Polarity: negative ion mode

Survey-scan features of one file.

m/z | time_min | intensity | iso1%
1241.402 | 1.89 | 2.5e1 | -
247.939 | 1.90 | 1.7e1 | -
146.901 | 1.94 | 2.6e1 | -
386.063 | 1.96 | 3.2e1 | -
450.057 | 1.97 | 1.8e3 | 23
156.895 | 1.99 | 5.2e1 | -
191.058 | 1.99 | 2.6e1 | -
162.894 | 2.01 | 8.9e1 | -
248.941 | 2.01 | 3.5e1 | -
685.194 | 2.01 | 3.1e1 | -
1079.333 | 2.01 | 2.9e1 | -
250.946 | 2.02 | 3.1e1 | -
1079.345 | 2.02 | 1.9e1 | -
306.083 | 2.04 | 2.3e1 | -
172.062 | 2.04 | 2.2e1 | -
246.939 | 2.07 | 2.7e1 | -
1385.438 | 2.09 | 2.3e1 | 130
306.076 | 2.11 | 4.1e1 | -
427.961 | 2.16 | 2.8e1 | -
303.074 | 2.18 | 4.0e2 | -
363.004 | 2.18 | 2.6e1 | -
508.919 | 2.18 | 2.1e1 | -
146.898 | 2.19 | 1.9e1 | -
160.894 | 2.23 | 6.4e1 | -
250.943 | 2.23 | 3.1e1 | -
420.114 | 2.23 | 1.9e1 | -
162.895 | 2.26 | 8.7e1 | -
325.111 | 2.26 | 2.4e1 | -
306.790 | 2.31 | 2.3e1 | -
302.788 | 2.40 | 2.6e1 | -
303.074 | 2.41 | 6.2e2 | -
573.841 | 2.41 | 1.7e1 | -
300.801 | 2.48 | 1.8e1 | -
140.900 | 2.52 | 1.8e1 | -
246.938 | 2.55 | 2.4e1 | -
374.994 | 2.55 | 2.2e1 | -
111.008 | 2.57 | 4.9e1 | -
305.959 | 2.57 | 2.4e1 | -
311.012 | 2.64 | 6.3e1 | -
143.901 | 2.67 | 1.8e1 | -
248.944 | 2.69 | 3.7e1 | -
138.057 | 2.70 | 2.0e2 | -
436.045 | 2.81 | 9.2e1 | -
479.094 | 2.82 | 1.1e3 | -
480.093 | 2.82 | 1.0e3 | -
146.900 | 2.86 | 3.1e1 | -
304.795 | 2.87 | 2.6e1 | -
246.940 | 2.89 | 3.3e1 | -
137.008 | 2.91 | 1.8e1 | -
250.945 | 2.96 | 3.4e1 | -
164.894 | 2.98 | 3.9e1 | -
300.797 | 3.04 | 1.9e1 | -
422.053 | 3.08 | 1.7e3 | -
438.045 | 3.08 | 7.4e1 | -
304.793 | 3.08 | 1.9e1 | -
436.046 | 3.10 | 3.9e2 | -
495.087 | 3.16 | 1.9e1 | -
137.011 | 3.16 | 1.9e1 | -
300.794 | 3.18 | 1.8e1 | -
784.166 | 3.20 | 2.5e1 | -
143.898 | 3.20 | 2.3e1 | -
308.788 | 3.25 | 1.7e1 | -
164.896 | 3.28 | 4.9e1 | -
306.788 | 3.28 | 2.3e1 | -
248.941 | 3.30 | 3.4e1 | -
493.108 | 3.35 | 2.2e3 | -
494.111 | 3.35 | 2.1e3 | -
448.064 | 3.37 | 1.2e3 | -
449.057 | 3.37 | 7.8e2 | -
572.935 | 3.37 | 5.2e1 | -
452.058 | 3.37 | 4.7e1 | -
137.014 | 3.37 | 2.5e1 | -
385.116 | 3.40 | 7.1e2 | -
223.062 | 3.40 | 3.9e2 | -
161.895 | 3.42 | 4.6e1 | -
306.781 | 3.42 | 1.8e1 | -
160.894 | 3.44 | 6.1e1 | -
304.792 | 3.47 | 1.9e1 | -
161.894 | 3.49 | 4.7e1 | -
771.217 | 3.50 | 5.7e1 | -
308.778 | 3.54 | 1.7e1 | -
144.899 | 3.59 | 2.3e1 | -
508.102 | 3.66 | 4.7e2 | -
159.895 | 3.66 | 6.6e1 | -
385.118 | 3.66 | 4.6e1 | -
351.124 | 3.67 | 3.3e2 | -
741.223 | 3.72 | 1.8e2 | -
841.148 | 3.72 | 1.2e2 | -
250.945 | 3.72 | 3.5e1 | -
450.061 | 3.76 | 4.5e2 | -
434.063 | 3.78 | 1.7e3 | 40
422.063 | 3.78 | 4.6e2 | -
771.210 | 3.78 | 2.0e2 | -
386.122 | 3.79 | 1.8e3 | -
873.170 | 3.79 | 1.4e3 | -
533.041 | 3.79 | 7.3e2 | -
529.012 | 3.79 | 4.8e2 | -
528.012 | 3.79 | 4.0e2 | -
525.011 | 3.79 | 3.4e2 | -
535.046 | 3.79 | 2.6e2 | -
1215.289 | 3.79 | 2.2e2 | -
877.161 | 3.79 | 1.9e2 | -
247.061 | 3.79 | 1.7e2 | -
206.058 | 3.79 | 1.3e2 | -
325.092 | 3.79 | 1.1e2 | -
870.165 | 3.79 | 8.6e1 | -
605.012 | 3.79 | 8.4e1 | -
443.049 | 3.79 | 6.9e1 | -
607.177 | 3.79 | 5.5e1 | -
655.898 | 3.79 | 3.3e1 | -
205.048 | 3.81 | 6.4e2 | -
530.025 | 3.81 | 4.6e2 | -
526.039 | 3.81 | 2.0e2 | -
265.076 | 3.81 | 1.1e2 | -
231.069 | 3.86 | 5.6e2 | -
478.071 | 3.89 | 4.8e2 | -
477.066 | 3.91 | 8.6e2 | -
755.207 | 3.91 | 2.6e2 | 39
586.949 | 3.93 | 5.8e1 | -
769.236 | 3.93 | 4.0e1 | -
549.089 | 3.95 | 7.3e2 | -
386.121 | 3.95 | 4.8e2 | 25
121.029 | 3.95 | 1.6e2 | -
223.062 | 3.95 | 1.4e2 | -
489.032 | 3.95 | 4.7e1 | -
116.928 | 3.95 | 2.7e1 | -
609.149 | 3.96 | 7.7e3 | 24
711.075 | 3.96 | 4.7e2 | -
713.077 | 3.96 | 2.0e2 | -
607.135 | 3.96 | 1.4e2 | -
205.054 | 3.96 | 8.7e1 | -
812.996 | 3.96 | 6.5e1 | -
816.980 | 3.96 | 2.3e1 | -
161.897 | 4.00 | 4.3e1 | -
551.193 | 4.01 | 2.6e1 | -
490.139 | 4.05 | 1.5e2 | -
755.209 | 4.06 | 5.5e2 | 40
144.896 | 4.08 | 2.8e1 | -
143.900 | 4.08 | 2.3e1 | -
305.793 | 4.13 | 1.8e1 | -
785.219 | 4.15 | 2.8e1 | -
563.104 | 4.17 | 1.7e3 | 28
513.211 | 4.17 | 1.6e2 | -
304.790 | 4.17 | 2.7e1 | -
302.792 | 4.17 | 2.4e1 | -
164.897 | 4.18 | 4.7e1 | -
248.941 | 4.18 | 3.0e1 | -
739.212 | 4.20 | 2.4e2 | -
137.011 | 4.22 | 1.8e1 | -
915.285 | 4.23 | 7.2e2 | 50
402.093 | 4.23 | 5.3e2 | -
235.119 | 4.23 | 2.6e2 | -
420.035 | 4.23 | 1.4e2 | -
339.042 | 4.23 | 8.2e1 | -
593.153 | 4.25 | 4.1e3 | 34
739.049 | 4.25 | 1.6e2 | -
427.170 | 4.27 | 1.5e2 | -
708.219 | 4.27 | 9.2e1 | -
143.901 | 4.27 | 2.1e1 | -
695.082 | 4.29 | 3.7e2 | 18
693.079 | 4.29 | 1.0e2 | -
794.993 | 4.29 | 5.6e1 | -
248.946 | 4.29 | 3.1e1 | -
623.165 | 4.32 | 1.0e3 | 32
137.009 | 4.32 | 1.9e1 | -
144.899 | 4.35 | 2.4e1 | -
250.945 | 4.37 | 2.4e1 | -
116.931 | 4.39 | 2.2e1 | -
140.900 | 4.39 | 2.0e1 | -
306.787 | 4.40 | 1.9e1 | -
246.936 | 4.42 | 2.5e1 | -
423.190 | 4.46 | 2.1e2 | -
304.785 | 4.46 | 2.1e1 | -
482.069 | 4.47 | 1.2e3 | -
1017.062 | 4.47 | 1.2e2 | -
302.793 | 4.47 | 2.1e1 | -
477.063 | 4.49 | 2.9e3 | -
481.071 | 4.49 | 1.6e3 | -
446.049 | 4.49 | 8.3e2 | -
479.069 | 4.49 | 6.1e2 | -
578.990 | 4.49 | 1.6e2 | -
532.988 | 4.49 | 1.1e2 | -
601.954 | 4.49 | 8.0e1 | -
543.057 | 4.49 | 4.9e1 | -
480.066 | 4.51 | 2.3e3 | -
464.076 | 4.51 | 3.5e2 | -
431.195 | 4.52 | 2.7e2 | -
308.791 | 4.56 | 2.5e1 | -
577.159 | 4.59 | 2.3e3 | 35
607.171 | 4.66 | 2.9e2 | -
246.937 | 4.66 | 3.1e1 | -
302.793 | 4.66 | 2.4e1 | -
480.061 | 4.69 | 3.0e1 | -
658.203 | 4.69 | 1.9e1 | -
556.274 | 4.71 | 2.5e2 | 31
248.940 | 4.71 | 2.5e1 | -
495.243 | 4.71 | 2.0e1 | -
158.892 | 4.73 | 3.8e1 | -
978.307 | 4.74 | 4.3e1 | -
304.790 | 4.74 | 2.5e1 | -
140.902 | 4.76 | 2.0e1 | -
144.900 | 4.80 | 2.3e1 | -
474.109 | 4.81 | 7.4e1 | -
146.901 | 4.83 | 3.6e1 | -
306.075 | 4.83 | 2.6e1 | -
143.899 | 4.83 | 2.3e1 | -
306.789 | 4.83 | 2.0e1 | -
733.081 | 4.85 | 1.8e2 | -
302.798 | 4.85 | 1.7e1 | -
339.073 | 4.86 | 9.7e2 | -
735.075 | 4.86 | 7.5e2 | 34
224.068 | 4.86 | 4.3e2 | -
677.137 | 4.86 | 1.9e2 | -
441.001 | 4.86 | 1.6e2 | -
484.975 | 4.86 | 1.3e2 | -
482.970 | 4.86 | 5.8e1 | -
478.967 | 4.86 | 5.3e1 | -
730.071 | 4.86 | 5.2e1 | -
115.004 | 4.86 | 4.7e1 | -
395.014 | 4.86 | 4.1e1 | -
208.040 | 4.86 | 2.2e1 | -
190.887 | 4.86 | 2.1e1 | -
610.943 | 4.86 | 1.8e1 | -
483.989 | 4.88 | 1.0e2 | -
250.948 | 4.88 | 2.5e1 | -
145.900 | 4.91 | 1.9e1 | -
492.077 | 4.93 | 6.7e1 | -
158.894 | 4.93 | 4.3e1 | -
133.014 | 4.95 | 1.5e2 | -
248.945 | 4.95 | 3.1e1 | -
140.899 | 4.97 | 2.6e1 | -
250.943 | 4.97 | 2.1e1 | -
550.006 | 4.98 | 2.6e2 | -
705.272 | 4.98 | 1.9e1 | -
494.081 | 5.00 | 4.3e4 | 6
497.088 | 5.00 | 6.9e2 | -
989.180 | 5.00 | 5.5e2 | -
1047.092 | 5.00 | 4.3e2 | -
596.012 | 5.00 | 3.9e2 | -
621.972 | 5.00 | 3.3e2 | -
619.968 | 5.00 | 2.3e2 | -
1042.091 | 5.00 | 1.7e2 | -
552.005 | 5.00 | 1.6e2 | -
589.013 | 5.00 | 1.5e2 | -
623.966 | 5.00 | 1.5e2 | -
697.937 | 5.00 | 9.2e1 | -
701.941 | 5.00 | 3.0e1 | -
248.945 | 5.05 | 2.4e1 | -
304.793 | 5.08 | 2.0e1 | -
302.786 | 5.08 | 1.9e1 | -
416.109 | 5.10 | 3.1e2 | -
161.895 | 5.12 | 3.9e1 | -
140.903 | 5.19 | 1.9e1 | -
148.902 | 5.19 | 1.8e1 | -
143.903 | 5.20 | 2.1e1 | -
667.950 | 5.25 | 5.8e1 | -
416.106 | 5.25 | 2.4e1 | -
344.871 | 5.25 | 1.8e1 | -
463.101 | 5.27 | 1.5e3 | -
464.094 | 5.27 | 1.5e3 | -
478.092 | 5.27 | 8.4e2 | 24
465.105 | 5.27 | 3.3e2 | -
564.024 | 5.27 | 2.5e2 | -
518.017 | 5.27 | 1.9e2 | -
566.019 | 5.27 | 1.2e2 | -
520.017 | 5.27 | 1.0e2 | -
463.463 | 5.27 | 6.8e1 | -
462.092 | 5.29 | 2.6e3 | -
1183.374 | 5.29 | 1.8e1 | -
159.895 | 5.31 | 6.8e1 | -
305.790 | 5.34 | 1.8e1 | -
572.156 | 5.37 | 3.9e1 | -
304.789 | 5.39 | 2.1e1 | -
591.176 | 5.41 | 4.1e2 | -
246.943 | 5.41 | 2.1e1 | -
146.900 | 5.42 | 3.8e1 | -
158.893 | 5.46 | 4.1e1 | -
492.099 | 5.46 | 3.5e1 | -
250.946 | 5.49 | 3.3e1 | -
306.787 | 5.51 | 2.3e1 | -
246.934 | 5.53 | 2.0e1 | -
508.098 | 5.54 | 2.9e2 | -
248.944 | 5.54 | 2.8e1 | -
304.790 | 5.56 | 2.4e1 | -
142.899 | 5.58 | 2.3e1 | -
161.895 | 5.61 | 4.8e1 | -
140.899 | 5.63 | 2.3e1 | -
162.894 | 5.66 | 9.6e1 | -
146.936 | 5.70 | 1.8e1 | -
492.106 | 5.71 | 8.1e1 | -
494.100 | 5.71 | 2.4e1 | -
591.174 | 5.73 | 1.2e3 | 36
693.101 | 5.73 | 1.5e2 | -
737.079 | 5.73 | 6.6e1 | -
190.890 | 5.73 | 2.8e1 | -
493.119 | 5.73 | 2.2e1 | -
304.787 | 5.73 | 2.2e1 | -
306.788 | 5.73 | 2.2e1 | -
164.897 | 5.75 | 4.8e1 | -
302.787 | 5.75 | 2.2e1 | -
102.947 | 5.75 | 1.9e1 | -
304.790 | 5.83 | 2.1e1 | -
164.896 | 5.92 | 4.7e1 | -
140.903 | 5.92 | 2.2e1 | -
302.793 | 5.93 | 2.3e1 | -
160.894 | 5.95 | 7.5e1 | -
250.947 | 5.95 | 2.0e1 | -
143.903 | 5.95 | 2.0e1 | -
591.177 | 5.97 | 8.2e1 | -
115.920 | 5.97 | 2.2e1 | -
701.974 | 5.99 | 2.9e1 | -
477.113 | 6.00 | 2.2e3 | -
478.113 | 6.00 | 2.1e3 | -
492.108 | 6.00 | 1.1e3 | 22
479.123 | 6.00 | 4.9e2 | -
578.039 | 6.00 | 3.0e2 | -
532.034 | 6.00 | 2.3e2 | -
580.040 | 6.00 | 1.7e2 | -
534.034 | 6.00 | 1.2e2 | -
575.034 | 6.00 | 1.1e2 | -
679.960 | 6.00 | 8.7e1 | -
605.998 | 6.00 | 8.6e1 | -
954.233 | 6.00 | 6.5e1 | -
582.032 | 6.00 | 5.0e1 | -
478.722 | 6.00 | 4.9e1 | -
535.027 | 6.00 | 3.6e1 | -
577.028 | 6.00 | 2.8e1 | -
156.896 | 6.04 | 6.5e1 | -
365.075 | 6.04 | 3.5e1 | -
306.790 | 6.09 | 1.8e1 | -
143.900 | 6.12 | 2.6e1 | -
305.788 | 6.14 | 2.6e1 | -
591.179 | 6.17 | 6.0e1 | 37
246.940 | 6.17 | 2.3e1 | -
302.789 | 6.22 | 2.5e1 | -
304.789 | 6.22 | 1.8e1 | -
344.859 | 6.24 | 2.4e1 | -
143.897 | 6.27 | 2.0e1 | -
190.886 | 6.27 | 1.8e1 | -
248.942 | 6.29 | 2.2e1 | -
115.922 | 6.29 | 1.9e1 | -
461.243 | 6.31 | 3.1e1 | -
146.902 | 6.34 | 3.8e1 | -
145.901 | 6.36 | 2.3e1 | -
148.900 | 6.36 | 1.9e1 | -
146.899 | 6.39 | 4.6e1 | -
144.898 | 6.41 | 3.4e1 | -
190.893 | 6.46 | 1.8e1 | -
148.900 | 6.48 | 1.9e1 | -
116.929 | 6.53 | 5.7e1 | 12
465.237 | 6.55 | 2.8e1 | -
158.894 | 6.65 | 3.9e1 | -
143.899 | 6.67 | 2.5e1 | -
250.947 | 6.68 | 2.6e1 | -
142.898 | 6.70 | 2.0e1 | -
162.893 | 6.72 | 9.4e1 | -
605.356 | 6.72 | 2.1e1 | -
248.939 | 6.73 | 2.2e1 | -
246.936 | 6.73 | 1.8e1 | -
302.792 | 6.73 | 1.8e1 | -
146.903 | 6.75 | 3.8e1 | -
140.901 | 6.77 | 2.5e1 | -
190.890 | 6.77 | 2.1e1 | -
479.255 | 6.85 | 1.5e2 | 23
146.901 | 6.85 | 3.8e1 | -
158.893 | 6.94 | 4.2e1 | -
248.943 | 6.96 | 1.8e1 | -
161.896 | 6.99 | 4.6e1 | -
142.902 | 7.01 | 1.8e1 | -
143.899 | 7.06 | 2.7e1 | -
340.860 | 7.06 | 1.7e1 | -
248.946 | 7.07 | 2.0e1 | -
102.943 | 7.13 | 2.3e1 | -
148.902 | 7.14 | 2.0e1 | -
291.185 | 7.18 | 2.7e1 | -
393.107 | 7.18 | 2.3e1 | -
479.253 | 7.21 | 3.8e1 | -
144.902 | 7.23 | 3.0e1 | -
145.898 | 7.24 | 2.1e1 | -
291.185 | 7.38 | 8.1e1 | -
164.896 | 7.38 | 4.6e1 | -
479.099 | 7.38 | 3.9e1 | -
395.104 | 7.38 | 3.6e1 | -
161.893 | 7.38 | 3.5e1 | -
393.108 | 7.40 | 6.6e1 | -
476.101 | 7.40 | 4.3e1 | -
523.075 | 7.40 | 2.1e1 | 29
160.894 | 7.41 | 6.2e1 | -
190.891 | 7.43 | 2.6e1 | -
137.010 | 7.43 | 1.9e1 | -
174.862 | 7.52 | 1.9e1 | -
305.790 | 7.55 | 1.7e1 | -
140.900 | 7.58 | 2.2e1 | -
248.946 | 7.60 | 2.0e1 | -
143.899 | 7.65 | 2.7e1 | -
306.791 | 7.72 | 1.9e1 | -
144.900 | 7.77 | 3.4e1 | -
164.898 | 7.87 | 4.1e1 | -
148.904 | 7.91 | 2.1e1 | -
565.116 | 7.92 | 3.2e1 | -
